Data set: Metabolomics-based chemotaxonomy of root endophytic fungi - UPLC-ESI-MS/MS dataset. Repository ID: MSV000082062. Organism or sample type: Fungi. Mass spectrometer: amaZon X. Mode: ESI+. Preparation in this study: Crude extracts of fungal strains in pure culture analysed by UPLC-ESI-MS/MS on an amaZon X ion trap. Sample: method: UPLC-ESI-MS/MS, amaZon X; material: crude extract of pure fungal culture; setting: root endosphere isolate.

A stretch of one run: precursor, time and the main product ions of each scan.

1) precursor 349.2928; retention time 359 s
MZ                 relative abundance
-------------------------------------
159.060            9
160.023            5
171.040            13
175.004            16
187.047            22
189.020            4
293.016            5
303.029            21
304.062            6
321.033            29
322.052            5
331.006            100
332.023            21

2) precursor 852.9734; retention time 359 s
MZ                 relative abundance
-------------------------------------
398.322            18
399.344            4
706.354            100
707.370            50
708.423            10

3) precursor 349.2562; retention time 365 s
MZ                 relative abundance
-------------------------------------
131.036            5
159.047            15
159.989            5
171.060            13
175.003            23
187.005            38
188.063            4
188.989            5
203.006            5
293.028            7
303.015            21
304.038            4
321.015            29
322.026            7
331.000            100
332.014            21

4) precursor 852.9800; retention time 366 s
MZ                 relative abundance
-------------------------------------
398.306            22
399.266            6
500.261            5
560.389            4
706.382            100
707.396            49
708.448            13
850.523            4

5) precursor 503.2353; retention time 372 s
MZ                 relative abundance
-------------------------------------
460.957            21
461.989            7
467.039            27
468.043            8
485.006            100
486.005            35
487.018            8

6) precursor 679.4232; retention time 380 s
MZ                 relative abundance
-------------------------------------
284.885            7
343.055            100
344.049            10
344.935            7
359.087            64
360.073            13
567.088            4

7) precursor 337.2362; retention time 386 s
MZ                 relative abundance
-------------------------------------
132.087            4
133.095            5
189.997            6
192.043            6
207.034            33
208.006            5
217.005            8
221.073            6
222.039            85
223.019            14
277.026            16
291.122            12
305.035            9
319.062            100
320.056            14

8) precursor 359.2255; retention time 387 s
MZ                 relative abundance
-------------------------------------
132.061            15
136.980            26
145.030            19
153.033            12
154.008            63
165.010            8
165.965            10
169.961            8
189.034            12
192.035            17
202.015            14
206.028            24
207.001            100
207.878            10
212.997            23
214.069            9
215.153            9
217.012            7
224.060            11
226.935            8
228.913            28
237.113            13
240.914            12
241.930            8
242.927            12
243.957            15
256.923            15
270.061            11
283.922            10
295.051            29
296.061            13
299.042            13
310.011            45
311.072            13
327.063            42
327.965            14

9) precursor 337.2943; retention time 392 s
MZ                 relative abundance
-------------------------------------
132.043            7
133.084            5
190.030            9
192.055            6
203.049            6
207.053            33
208.026            6
217.042            8
221.082            6
222.051            100
223.079            10
277.029            18
291.062            9
305.006            8
319.071            96
320.067            15

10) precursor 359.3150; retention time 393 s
MZ                 relative abundance
-------------------------------------
136.993            32
142.965            8
145.003            13
153.043            25
154.015            84
165.975            18
170.005            10
191.989            31
202.024            16
206.012            24
206.997            74
207.928            10
212.939            27
213.980            24
215.959            9
217.944            10
222.009            12
223.964            32
228.941            40
229.955            17
237.060            22
239.945            12
241.931            10
242.928            9
243.999            14
253.044            10
254.838            9
257.035            27
267.084            9
270.006            22
295.067            38
310.019            100
312.987            13
327.049            84
327.936            10
328.232            9

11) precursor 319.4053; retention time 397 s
MZ                 relative abundance
-------------------------------------
162.057            7
189.990            17
203.037            10
216.983            14
221.067            8
221.980            8
241.042            6
259.051            6
273.005            5
288.036            100
289.038            19
291.101            11

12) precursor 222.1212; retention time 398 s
MZ                 relative abundance
-------------------------------------
137.103            14
159.959            5
162.032            100
163.178            21
175.111            9
188.927            5
189.169            9
190.036            50
207.977            69
